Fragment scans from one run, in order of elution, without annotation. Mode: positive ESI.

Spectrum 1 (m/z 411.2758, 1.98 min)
70.069 76
72.082 115
116.072 100
171.150 107
199.142 55
213.124 999
214.127 137

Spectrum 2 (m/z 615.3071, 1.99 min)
129.103 324
167.079 260
229.153 531
240.109 271
247.111 999
248.114 306
258.123 204
275.139 257
339.205 295
341.193 186

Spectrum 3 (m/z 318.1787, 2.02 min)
84.081 141
120.086 161
153.104 118
181.100 210
227.120 407
228.120 156
244.164 241
300.171 999
301.169 127
302.176 134

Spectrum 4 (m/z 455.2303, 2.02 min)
70.066 199
84.044 76
169.129 63
195.074 126
209.094 86
213.089 55
215.141 999
216.142 90
223.072 45
230.114 46

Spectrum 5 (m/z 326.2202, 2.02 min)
86.098 310
98.066 72
116.071 157
129.104 60
183.153 121
185.164 141
213.126 999
214.130 156
229.157 73
276.164 68

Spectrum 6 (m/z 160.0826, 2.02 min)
89.037 166
90.045 174
91.057 555
95.047 151
106.042 214
115.054 190
117.060 745
118.067 999
131.074 174
132.053 214

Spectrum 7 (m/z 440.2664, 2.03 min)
167.073 205
171.074 214
183.150 172
196.069 313
211.142 196
212.102 999
213.098 295
229.154 396
326.198 172
327.170 257

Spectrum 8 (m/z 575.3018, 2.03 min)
120.073 190
198.121 212
217.133 999
218.132 366
226.117 227
234.111 179
245.135 282
331.159 252
365.189 209
428.211 904

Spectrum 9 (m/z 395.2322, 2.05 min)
70.070 192
86.096 144
110.075 764
155.092 422
183.151 130
199.104 169
217.118 375
249.101 340
266.125 999
363.180 198

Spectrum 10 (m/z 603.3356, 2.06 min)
136.078 107
147.077 145
169.135 163
197.131 206
227.106 96
244.131 999
245.132 95
261.128 91
360.197 81
407.194 114

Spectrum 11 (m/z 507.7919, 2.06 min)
110.078 335
155.098 240
217.120 999
218.124 215
246.127 251
266.128 466
300.152 307
314.171 508
346.164 297
363.177 325

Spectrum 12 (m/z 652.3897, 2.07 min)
208.107 263
209.098 103
217.120 330
226.122 100
314.173 999
315.174 119
321.190 99
322.182 126
339.201 237
634.357 97

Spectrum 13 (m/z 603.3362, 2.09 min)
70.068 65
136.077 53
147.079 110
169.134 72
197.131 133
227.104 58
233.131 70
244.131 999
245.132 96
407.191 57

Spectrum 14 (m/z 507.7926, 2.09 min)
155.094 243
217.122 999
237.121 217
266.128 280
314.172 694
315.171 205
345.168 261
346.157 253
363.178 331
474.213 336

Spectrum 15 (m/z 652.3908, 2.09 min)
181.100 83
208.109 111
217.120 367
276.173 106
314.174 999
315.174 167
322.178 152
339.205 274
427.263 77
634.361 138

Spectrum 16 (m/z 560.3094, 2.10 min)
70.069 93
169.097 78
185.089 109
203.103 270
217.120 999
218.122 173
231.098 595
245.114 101
330.202 65
344.185 60

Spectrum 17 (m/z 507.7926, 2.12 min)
110.072 224
208.111 303
217.119 999
237.119 282
266.129 324
314.176 525
345.166 294
346.156 334
363.182 454
474.209 519

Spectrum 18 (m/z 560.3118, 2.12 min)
70.068 42
86.098 60
199.110 47
203.105 324
204.107 46
217.120 999
218.121 93
231.099 543
245.117 62
344.181 46

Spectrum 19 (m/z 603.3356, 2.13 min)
147.079 93
169.134 95
197.134 161
227.105 112
233.127 61
244.131 999
245.130 140
261.130 67
407.194 140
504.242 74

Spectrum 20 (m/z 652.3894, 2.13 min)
208.109 235
211.139 70
217.120 265
276.176 131
314.174 999
315.177 146
322.175 98
339.197 224
634.361 110
635.359 96

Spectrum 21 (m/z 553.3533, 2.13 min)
70.069 80
169.134 61
183.148 92
211.145 181
212.105 248
213.106 58
227.106 78
244.131 999
245.134 142
327.169 62

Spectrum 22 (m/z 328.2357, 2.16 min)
70.067 218
175.090 77
180.119 93
183.150 285
211.150 133
215.143 335
216.147 120
229.156 999
230.158 196
322.179 137

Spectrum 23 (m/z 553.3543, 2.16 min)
147.076 59
183.148 98
211.144 264
227.111 45
229.154 43
244.131 999
245.131 149

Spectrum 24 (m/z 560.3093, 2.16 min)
120.079 131
169.100 347
173.122 196
203.102 336
217.123 999
231.101 560
245.113 709
246.123 219
316.172 137
363.924 137

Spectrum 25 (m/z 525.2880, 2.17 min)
130.055 41
147.079 162
226.122 52
227.105 102
244.130 999
245.131 106

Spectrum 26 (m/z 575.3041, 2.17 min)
120.085 446
215.142 134
217.132 999
218.137 140
234.109 151
244.133 117
245.136 352
331.169 230
428.218 565
448.264 128

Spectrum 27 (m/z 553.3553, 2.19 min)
147.078 143
183.151 146
211.146 240
227.105 41
244.132 999
245.132 137
310.216 49

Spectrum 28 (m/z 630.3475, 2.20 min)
147.078 200
227.102 78
244.133 999
245.133 188
369.191 68
387.208 52
391.197 125

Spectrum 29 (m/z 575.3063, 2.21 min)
120.080 420
121.086 322
217.132 999
226.120 420
229.157 208
244.129 283
245.126 517
331.158 641
428.217 921
429.216 309

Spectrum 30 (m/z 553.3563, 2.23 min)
147.078 166
183.151 130
211.146 239
227.105 52
244.132 999
245.133 117

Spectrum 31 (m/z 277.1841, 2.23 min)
70.068 999
84.045 151
86.100 212
115.089 144
147.075 199
169.135 602
183.152 967
211.148 390
227.103 295
244.130 174

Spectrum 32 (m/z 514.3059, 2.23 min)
155.082 352
169.135 186
187.074 234
197.132 535
243.134 231
284.125 999
285.127 217
302.138 261
383.192 231
415.219 920

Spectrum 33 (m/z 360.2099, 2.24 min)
70.068 297
86.103 85
104.054 115
120.080 65
181.096 98
217.129 83
229.157 999
230.155 123
244.156 58
263.146 85

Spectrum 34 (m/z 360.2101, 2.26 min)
69.988 46
104.058 62
120.083 126
181.098 82
183.154 135
217.133 79
229.156 999
230.157 131
231.163 59
263.134 55

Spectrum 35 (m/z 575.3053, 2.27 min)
195.115 103
198.126 197
216.099 160
217.129 755
226.117 449
245.126 198
313.150 161
331.162 443
428.213 999
429.229 134

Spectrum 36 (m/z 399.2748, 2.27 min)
70.068 141
110.077 87
196.158 40
229.156 999
230.158 136
278.121 58
353.182 44

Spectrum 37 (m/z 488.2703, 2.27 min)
120.083 95
121.085 98
133.059 77
147.080 186
217.134 505
218.139 84
244.129 999
245.124 208
341.189 483
342.185 135

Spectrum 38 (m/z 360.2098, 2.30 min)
70.069 124
104.055 140
183.150 66
201.109 45
229.155 999
230.158 59

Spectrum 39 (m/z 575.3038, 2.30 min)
120.079 342
217.131 637
226.113 210
227.123 157
245.128 626
246.132 159
314.135 140
331.162 429
428.213 999
429.215 262

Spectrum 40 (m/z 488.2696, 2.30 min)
120.082 329
147.074 132
195.112 167
211.142 178
217.133 462
227.097 147
244.130 999
245.127 225
261.125 123
341.184 624

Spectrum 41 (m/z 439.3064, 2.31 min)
70.069 134
86.097 186
171.115 126
183.150 513
211.144 393
213.126 279
227.107 101
229.156 999
326.215 579
337.675 101

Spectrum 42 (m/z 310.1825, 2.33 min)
70.069 379
84.082 304
104.052 212
120.082 334
129.104 297
130.088 419
147.116 336
217.136 254
226.157 222
244.165 999

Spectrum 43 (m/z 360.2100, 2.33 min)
70.067 160
104.054 108
181.102 54
183.154 53
229.154 999
230.163 106

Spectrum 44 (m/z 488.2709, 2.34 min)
120.082 407
136.083 168
211.146 180
217.133 935
227.101 142
233.123 159
244.131 999
245.124 538
341.185 725
342.186 193

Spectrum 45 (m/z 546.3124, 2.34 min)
116.074 109
136.079 106
143.120 121
171.115 97
233.128 999
261.126 492
262.126 96
268.178 67
279.132 239
376.186 254

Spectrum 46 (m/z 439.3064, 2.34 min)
86.095 121
166.075 110
183.149 999
211.146 329
212.147 173
213.119 217
217.112 165
229.153 521
315.142 112
326.210 516

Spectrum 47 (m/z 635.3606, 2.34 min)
126.051 72
217.120 354
218.134 71
234.134 61
314.171 999
315.176 200
341.189 249
360.208 87
392.159 90
419.235 68

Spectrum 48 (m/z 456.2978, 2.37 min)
169.137 286
197.133 833
198.123 421
226.120 999
242.150 796
243.139 968
260.159 517
263.146 357
340.189 507
357.217 735

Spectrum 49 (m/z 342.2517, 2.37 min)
70.067 279
71.074 80
86.098 76
150.022 74
158.067 95
183.147 128
200.079 76
227.117 134
229.154 999
230.156 332

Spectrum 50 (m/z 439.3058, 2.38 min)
70.066 240
98.070 104
126.059 164
183.149 882
211.145 999
213.120 172
229.156 989
255.174 134
326.213 460
327.208 255

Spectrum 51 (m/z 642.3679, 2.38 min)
115.085 173
116.088 178
198.125 212
226.119 981
227.131 184
314.172 222
355.162 288
455.215 168
472.239 999
473.241 168

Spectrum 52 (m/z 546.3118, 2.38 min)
70.063 169
136.076 429
213.128 197
215.138 244
217.120 208
233.133 999
245.112 212
261.126 519
279.132 197
376.188 201

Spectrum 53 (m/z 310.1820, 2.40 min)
70.068 262
104.056 191
120.081 168
130.088 184
147.114 500
217.134 339
226.158 247
244.168 999
245.131 90
300.170 118

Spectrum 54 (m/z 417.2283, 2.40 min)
70.068 65
116.074 66
120.083 105
127.089 488
155.084 999
203.104 69
217.131 137
229.151 61
244.165 56
263.139 62

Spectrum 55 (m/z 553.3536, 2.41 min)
183.154 223
211.149 213
212.104 536
229.156 999
230.157 139
245.136 157
267.134 217
309.148 219
325.186 342
440.256 321

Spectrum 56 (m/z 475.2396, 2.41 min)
70.066 81
153.067 48
171.078 264
183.148 55
217.087 55
219.082 246
229.155 999
230.160 82
247.077 81
360.212 46

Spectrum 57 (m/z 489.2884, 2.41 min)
70.068 210
136.078 475
183.149 689
211.145 999
233.128 919
234.129 244
245.128 216
261.126 508
279.138 296
376.187 209

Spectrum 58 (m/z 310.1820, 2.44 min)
70.069 861
84.085 232
104.055 231
120.082 477
147.114 527
211.092 129
217.138 485
226.153 153
244.166 999
300.174 226

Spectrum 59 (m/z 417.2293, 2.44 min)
116.075 97
120.085 88
127.088 341
155.084 999
156.080 79
217.136 132
218.140 95
263.141 71
274.154 58
302.150 64

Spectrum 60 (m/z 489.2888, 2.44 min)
116.073 198
136.079 213
183.152 425
211.145 752
233.130 999
234.131 143
261.125 912
262.131 137
279.137 405
374.207 133

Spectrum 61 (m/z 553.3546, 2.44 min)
167.082 106
184.110 84
211.146 137
212.103 417
229.156 999
230.155 98
309.148 114
325.191 190
326.179 113
440.251 129

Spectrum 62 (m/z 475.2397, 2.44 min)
70.068 104
134.113 55
171.078 318
203.101 64
219.079 130
222.159 63
229.156 999
230.155 165
263.139 81
281.095 60

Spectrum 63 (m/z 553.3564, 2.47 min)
183.150 145
184.111 99
211.144 161
212.105 339
229.156 999
230.159 108
309.146 127
325.188 188
343.200 111
440.251 177

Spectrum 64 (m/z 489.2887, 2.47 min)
136.076 403
183.152 575
211.143 878
212.146 212
233.129 999
245.129 458
261.125 589
263.141 228
279.140 307
376.183 225

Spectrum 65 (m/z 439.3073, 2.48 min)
70.068 121
86.099 85
98.059 115
183.150 558
211.145 371
212.150 63
229.155 999
230.160 114
326.208 582
327.209 152

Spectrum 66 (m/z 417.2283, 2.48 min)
70.068 388
120.082 141
127.087 743
128.095 129
155.084 999
156.088 203
188.071 118
229.146 115
244.159 149
263.139 194

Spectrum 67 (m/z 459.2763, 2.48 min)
70.067 113
169.136 247
197.126 172
229.155 55
263.141 999
264.146 227
337.652 55
360.192 785
361.195 151
362.193 64

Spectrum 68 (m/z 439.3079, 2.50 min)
70.067 125
86.097 117
98.060 67
183.150 400
195.112 48
211.143 298
229.156 999
230.160 115
326.210 720
327.211 137

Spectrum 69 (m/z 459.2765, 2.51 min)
98.062 51
166.094 80
167.117 48
169.136 343
197.129 249
263.141 999
264.142 126
360.195 691
361.190 167
364.219 44

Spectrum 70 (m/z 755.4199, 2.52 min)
86.096 101
167.082 123
184.110 97
212.106 673
213.108 82
229.154 999
230.156 109
244.131 97
440.253 769
441.248 304

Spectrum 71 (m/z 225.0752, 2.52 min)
128.049 70
129.046 85
152.046 108
179.060 999
180.060 103
181.156 59
193.099 59
194.057 88
197.070 243
207.056 793

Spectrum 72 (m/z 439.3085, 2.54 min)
70.067 116
86.097 53
98.062 58
183.150 372
211.145 351
212.152 50
229.157 999
230.161 100
326.209 616
327.218 43

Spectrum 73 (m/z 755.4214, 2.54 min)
184.110 67
212.104 550
213.105 71
229.156 999
230.160 125
309.151 71
326.179 95
440.250 587
441.253 135
527.242 68

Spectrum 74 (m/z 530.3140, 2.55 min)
127.088 339
155.083 217
229.156 999
230.155 138
231.121 146
245.130 157
246.135 138
263.140 140
284.138 281
286.166 151

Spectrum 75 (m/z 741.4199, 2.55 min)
155.084 301
183.150 188
217.132 309
230.117 999
245.133 200
252.134 195
337.226 240
365.224 284
484.290 498
512.289 443

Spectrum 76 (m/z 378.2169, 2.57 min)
86.099 448
157.064 365
167.083 531
168.086 224
175.070 334
203.065 300
212.104 999
229.158 768
263.139 217
308.153 207

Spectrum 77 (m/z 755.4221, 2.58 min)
184.112 144
195.076 101
212.104 748
229.157 999
230.159 143
316.150 120
413.205 105
423.220 103
440.253 851
441.255 125

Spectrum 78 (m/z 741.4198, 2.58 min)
155.082 505
217.135 223
230.113 999
337.226 307
365.219 216
371.210 201
484.290 505
485.303 225
512.288 370
513.301 220

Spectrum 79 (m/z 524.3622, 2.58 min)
169.133 999
185.163 150
197.130 883
198.135 154
211.141 141
213.162 273
214.157 134
215.142 197
310.217 136
312.193 164

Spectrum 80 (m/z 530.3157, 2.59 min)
127.087 234
155.087 186
217.136 289
229.154 999
230.156 190
240.161 124
245.130 176
270.146 140
286.175 181
383.232 199

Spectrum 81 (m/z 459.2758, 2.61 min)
70.068 213
169.134 533
170.141 72
183.149 80
197.126 128
263.140 999
264.142 73
360.194 674
361.202 170
364.227 84

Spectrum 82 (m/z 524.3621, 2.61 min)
116.072 145
169.133 904
170.132 235
185.171 232
197.128 999
211.138 204
213.158 389
267.207 151
310.213 302
312.189 224

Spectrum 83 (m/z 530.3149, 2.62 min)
127.089 160
155.082 309
183.151 74
217.134 122
229.154 999
230.155 128
245.131 126
286.182 254
287.190 71
383.233 149

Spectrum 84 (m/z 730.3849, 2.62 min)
70.069 57
130.087 72
147.114 90
167.089 82
217.135 447
226.156 186
244.166 999
245.162 103
340.130 222
488.289 156

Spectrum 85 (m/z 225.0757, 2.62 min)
70.068 41
130.040 51
152.050 45
171.049 41
179.061 999
180.063 173
197.067 59
207.059 207

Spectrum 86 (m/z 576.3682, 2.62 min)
111.075 174
178.133 490
183.150 479
211.141 694
212.147 272
223.156 999
229.158 440
251.147 347
326.209 311
461.276 129

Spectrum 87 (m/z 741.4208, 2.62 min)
155.084 727
183.149 164
230.113 999
337.225 331
365.219 408
366.213 195
484.297 244
485.288 158
512.292 591
594.335 198

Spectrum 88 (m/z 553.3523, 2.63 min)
183.149 114
229.156 507
230.155 460
245.109 97
326.208 999
327.206 263
344.181 107
439.188 139
441.179 97
449.254 109

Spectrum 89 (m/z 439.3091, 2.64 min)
70.068 103
86.098 105
116.072 129
183.150 809
184.153 119
211.145 999
212.148 96
229.154 174
324.228 84
326.208 101

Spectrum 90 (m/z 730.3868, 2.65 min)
147.113 143
167.081 67
217.136 327
226.155 103
244.167 999
245.167 69
340.136 144
391.235 76
459.205 87
488.288 123

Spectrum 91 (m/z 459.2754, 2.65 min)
70.070 112
169.135 214
170.149 81
195.115 62
197.129 107
263.140 999
264.142 100
318.216 55
360.192 463
361.189 77

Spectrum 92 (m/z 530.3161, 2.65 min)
120.083 161
127.088 158
155.081 433
217.137 371
229.155 999
230.159 152
245.131 178
286.176 401
302.148 130
383.231 382

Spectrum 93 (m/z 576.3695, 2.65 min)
110.078 115
178.132 346
183.152 641
211.144 850
223.156 995
229.158 227
251.150 999
326.211 684
433.297 88
461.283 113

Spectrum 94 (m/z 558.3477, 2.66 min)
70.068 78
171.148 114
199.145 51
213.124 91
217.141 53
263.141 999
264.143 79
327.211 80
360.192 959
361.194 181

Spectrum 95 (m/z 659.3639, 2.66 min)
120.085 110
169.098 198
199.109 153
227.106 300
247.129 127
316.168 176
326.182 81
344.181 999
345.180 114
491.247 115

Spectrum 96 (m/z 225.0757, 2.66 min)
99.047 55
152.047 127
153.048 68
171.062 77
179.059 999
180.062 207
181.072 118
197.073 59
207.057 305
207.147 73

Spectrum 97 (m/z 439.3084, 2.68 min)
70.068 72
86.098 153
116.075 172
183.150 872
211.146 999
212.145 103
229.155 214
324.231 69
326.209 156
327.208 54

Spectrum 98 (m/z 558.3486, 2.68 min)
171.149 66
195.114 66
263.140 999
264.143 111
360.193 984
361.196 198

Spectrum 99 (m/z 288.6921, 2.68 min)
110.073 920
111.076 116
116.074 192
155.092 92
166.059 100
178.134 744
206.131 136
223.157 999
224.157 120
251.150 125

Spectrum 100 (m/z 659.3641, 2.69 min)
141.105 107
169.099 171
199.110 164
227.104 286
229.118 116
247.128 86
316.167 88
344.184 999
345.184 131
491.251 97

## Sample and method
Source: Pseudomonas aeruginosa
Instrument: microTOF LC
Sample: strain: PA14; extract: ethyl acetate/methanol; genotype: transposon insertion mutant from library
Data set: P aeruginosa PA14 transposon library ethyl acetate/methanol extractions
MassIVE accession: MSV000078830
